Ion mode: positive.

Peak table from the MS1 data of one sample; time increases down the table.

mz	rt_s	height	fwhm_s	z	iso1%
326.866	1065	2.4e1	4	-	-
533.430	1065	2.3e1	3	-	-
567.849	1065	2.0e1	4	-	-
590.522	1066	7.2e1	4	-	-
537.882	1066	5.4e1	13	-	-
605.532	1066	4.7e1	4	-	-
552.508	1066	6.9e1	4	-	-
630.545	1066	6.4e1	13	-	-
577.509	1066	5.5e1	3	-	-
591.516	1066	5.4e1	7	-	-
595.550	1066	4.7e1	4	-	-
548.476	1066	4.4e1	11	-	-
686.612	1066	3.5e1	5	-	-
700.604	1066	3.3e1	3	-	-
541.516	1066	2.0e1	8	-	-
593.529	1067	6.2e1	3	-	-
579.516	1067	4.8e1	5	-	-
645.554	1067	4.4e1	8	-	-
530.806	1067	3.7e1	7	-	-
527.515	1067	1.7e1	7	-	-
646.579	1068	7.3e1	6	-	-
616.538	1068	5.8e1	3	-	-
567.523	1068	5.6e1	3	-	-
670.575	1068	4.1e1	4	-	-
537.484	1068	3.7e1	3	-	-
102.512	1069	5.9e1	2	-	-
190.980	1069	5.3e1	2	-	-
445.763	1069	5.0e1	5	-	-
137.968	1070	6.6e1	4	-	-
467.250	1070	6.3e1	3	-	-
224.986	1070	2.6e1	4	-	-
158.003	1070	6.7e1	9	-	-
124.964	1070	3.0e1	9	-	-
130.012	1071	3.3e1	8	-	-
399.805	1071	1.9e1	5	-	-
195.992	1071	1.6e1	4	-	-
370.803	1072	4.1e1	4	-	-
413.725	1072	1.6e1	5	-	-
239.885	1073	7.6e1	4	-	-
396.717	1073	4.9e1	2	-	-
149.993	1073	2.0e1	5	-	-
315.799	1073	2.0e1	3	-	-
139.470	1073	1.6e1	5	-	-
477.689	1073	1.5e1	3	-	-
272.868	1073	2.6e1	4	-	-
166.984	1073	2.1e1	4	-	-
172.956	1074	5.8e1	6	-	-
131.931	1074	5.2e1	3	-	-
174.953	1074	4.6e1	3	-	-
293.849	1074	3.3e1	3	-	-
479.678	1074	1.9e1	6	-	-
125.966	1074	2.7e1	4	-	-
109.026	1074	1.7e1	4	-	-
156.971	1075	5.1e1	12	-	-
114.974	1075	5.4e1	6	-	-
129.952	1075	1.5e1	4	-	-
163.991	1076	2.6e1	4	-	-
199.985	1076	2.3e1	3	-	-
318.774	1076	1.4e1	5	-	-
159.969	1076	7.3e1	31	-	-
139.971	1076	7.2e1	9	-	-
287.877	1076	5.7e1	8	-	-
453.755	1076	5.4e1	3	-	-
149.954	1076	4.9e1	3	-	-
301.882	1076	2.9e1	3	-	-
137.987	1076	2.9e1	5	-	-
102.016	1076	2.8e1	4	-	-
512.806	1076	1.9e1	4	-	-
148.970	1076	1.6e1	3	-	-
169.978	1077	5.9e1	9	-	-
275.884	1077	4.7e1	5	-	-
304.876	1077	3.3e1	8	-	-
109.024	1077	1.8e1	5	-	-
112.964	1078	5.9e1	11	-	-
145.934	1078	3.4e1	13	-	-
146.977	1078	2.2e1	4	-	-
127.458	1078	1.5e1	5	-	-
187.961	1078	1.5e1	4	-	-
147.970	1079	6.7e1	13	-	-
110.523	1079	3.3e1	8	-	-
185.960	1079	2.9e1	5	-	-
117.964	1079	1.3e1	8	-	-
210.922	1079	3.3e1	4	-	-
171.992	1080	6.8e1	12	-	-
309.831	1080	3.1e1	6	-	-
155.997	1080	2.4e1	4	-	-
143.045	1080	1.5e1	5	-	-
334.851	1080	5.0e1	4	-	-
156.969	1080	3.5e1	5	-	-
414.725	1081	5.0e1	6	-	-
133.972	1081	1.5e1	4	-	-
185.916	1081	1.9e1	10	-	-
310.838	1082	4.2e1	7	-	-
206.424	1082	1.6e1	5	-	-
153.955	1082	1.5e1	4	-	-
193.921	1082	7.5e1	17	-	-
410.751	1083	2.5e1	12	-	-
300.894	1083	1.7e1	4	-	-
193.919	1083	7.9e1	7	-	-
305.861	1083	4.1e1	9	-	-
133.976	1084	2.0e1	4	-	-
293.837	1084	4.8e1	13	-	-
112.962	1084	4.4e1	13	-	-
165.448	1084	3.9e1	12	-	-
363.784	1084	3.9e1	6	-	-
185.962	1084	3.3e1	3	-	-
125.475	1084	1.6e1	6	-	-
275.883	1085	3.4e1	3	-	-
117.939	1085	2.5e1	10	-	-
304.881	1085	2.4e1	4	-	-
276.887	1085	2.3e1	7	-	-
295.842	1085	1.7e1	6	-	-
334.862	1085	4.9e1	6	-	-
259.882	1085	3.6e1	5	-	-
114.971	1086	6.6e1	22	-	-
127.457	1086	1.5e1	6	-	-
310.835	1086	3.5e1	5	-	-
100.512	1086	1.6e1	15	-	-
244.869	1086	1.5e1	5	-	-
115.970	1087	4.1e1	16	-	-
363.775	1087	3.1e1	5	-	-
236.942	1087	1.9e1	5	-	-
408.763	1088	4.3e1	5	-	-
453.754	1088	2.3e1	4	-	-
125.472	1088	1.6e1	6	-	-
142.965	1088	7.6e1	14	-	-
287.881	1089	7.3e1	11	-	-
414.723	1089	3.5e1	4	-	-
263.851	1089	3.5e1	5	-	-
310.841	1089	3.2e1	7	-	-
275.883	1090	2.6e1	9	-	-
156.969	1090	2.0e1	2	-	-
126.977	1091	2.0e1	5	-	-
158.002	1091	1.9e1	7	-	-
338.832	1091	3.5e1	4	-	-
318.782	1091	2.1e1	4	-	-
303.877	1091	1.9e1	6	-	-
480.692	1092	1.7e1	5	-	-
143.963	1092	5.0e1	19	-	-
408.768	1092	3.4e1	11	-	-
236.943	1093	1.5e1	4	-	-
140.958	1093	1.7e1	5	-	-
141.001	1093	1.4e1	4	-	-
112.965	1094	2.7e1	5	-	-
145.933	1094	2.5e1	3	-	-
287.878	1095	4.7e1	6	-	-
154.965	1095	2.1e1	5	-	-
247.862	1095	1.6e1	4	-	-
291.856	1095	1.4e1	4	-	-
156.969	1095	1.7e1	3	-	-
139.967	1096	6.9e1	27	-	-
128.955	1096	7.8e1	18	-	-
171.994	1096	1.5e1	3	-	-
234.945	1099	2.1e1	6	-	-
276.887	1099	1.5e1	7	-	-
156.973	1101	1.7e1	6	-	-
142.963	1102	5.2e1	6	-	-
182.975	1103	5.3e1	7	-	-
414.723	1103	1.6e1	5	-	-
241.878	1104	2.1e1	11	-	-
115.968	1104	2.1e1	4	-	-
310.835	1104	1.8e1	5	-	-
154.974	1106	3.1e1	5	-	-
145.935	1107	4.5e1	3	-	-
117.941	1107	2.9e1	13	-	-
193.917	1108	2.9e1	7	-	-
182.978	1109	4.6e1	12	-	-
111.971	1109	1.6e1	5	-	-
338.833	1110	1.5e1	9	-	-
142.965	1111	4.4e1	15	-	-
263.856	1112	2.0e1	6	-	-
139.970	1113	3.7e1	13	-	-
135.951	1113	2.3e1	7	-	-
408.763	1113	2.2e1	3	-	-
146.942	1114	2.4e1	11	-	-
145.931	1115	3.5e1	6	-	-
246.856	1115	3.8e1	6	-	-
117.938	1116	3.5e1	13	-	-
114.970	1116	2.8e1	12	-	-
143.960	1116	3.9e1	10	-	-
107.957	1117	1.7e1	5	-	-
258.884	1118	4.2e1	6	-	-
111.975	1118	1.8e1	3	-	-
128.955	1118	5.4e1	30	-	-
118.947	1119	7.1e1	23	-	-
163.945	1119	1.4e1	4	-	-
143.963	1120	4.1e1	9	-	-
263.859	1121	1.9e1	5	-	-
159.967	1121	1.8e1	4	-	-
100.937	1122	2.4e1	25	-	-
258.877	1123	2.9e1	4	-	-
107.959	1123	1.6e1	4	-	-
114.973	1123	1.9e1	9	-	-
263.855	1124	1.8e1	7	-	-
143.963	1127	4.7e1	23	-	-
142.964	1127	3.4e1	10	-	-
182.970	1127	1.7e1	4	-	-
117.941	1128	4.2e1	14	-	-
117.937	1129	3.4e1	4	-	-
139.970	1129	3.2e1	5	-	-
146.940	1129	2.5e1	10	-	-
107.955	1132	2.3e1	14	-	-
193.923	1133	1.3e1	5	-	-
107.958	1133	1.8e1	3	-	-
186.956	1134	2.7e1	9	-	-
146.939	1134	2.1e1	9	-	-
258.878	1136	2.6e1	7	-	-
145.932	1139	3.9e1	6	-	-
135.948	1139	3.9e1	27	-	-
107.953	1142	1.9e1	5	-	-
114.968	1142	1.5e1	6	-	-
139.962	1143	1.6e1	6	-	-
163.945	1143	1.6e1	6	-	-
145.935	1145	4.3e1	6	-	-
118.947	1146	7.5e1	23	-	-
100.937	1147	1.8e1	5	-	-
159.964	1148	1.6e1	9	-	-
135.951	1149	4.1e1	11	-	-
146.939	1149	2.6e1	8	-	-
186.960	1149	2.0e1	5	-	-
139.969	1150	2.2e1	4	-	-
263.861	1150	1.6e1	8	-	-
128.954	1151	4.5e1	10	-	-
142.960	1151	1.6e1	4	-	-
143.961	1152	2.9e1	5	-	-
118.948	1153	6.5e1	4	-	-
100.937	1154	1.7e1	4	-	-
139.963	1155	1.8e1	8	-	-
130.972	1156	3.1e1	4	-	-
146.940	1156	1.7e1	2	-	-
130.968	1158	3.4e1	5	-	-
139.968	1159	1.4e1	4	-	-
186.957	1160	2.5e1	4	-	-
128.952	1162	3.0e1	4	-	-
146.939	1162	2.8e1	4	-	-
143.964	1163	3.1e1	9	-	-
186.953	1164	2.3e1	4	-	-
145.937	1166	4.3e1	6	-	-
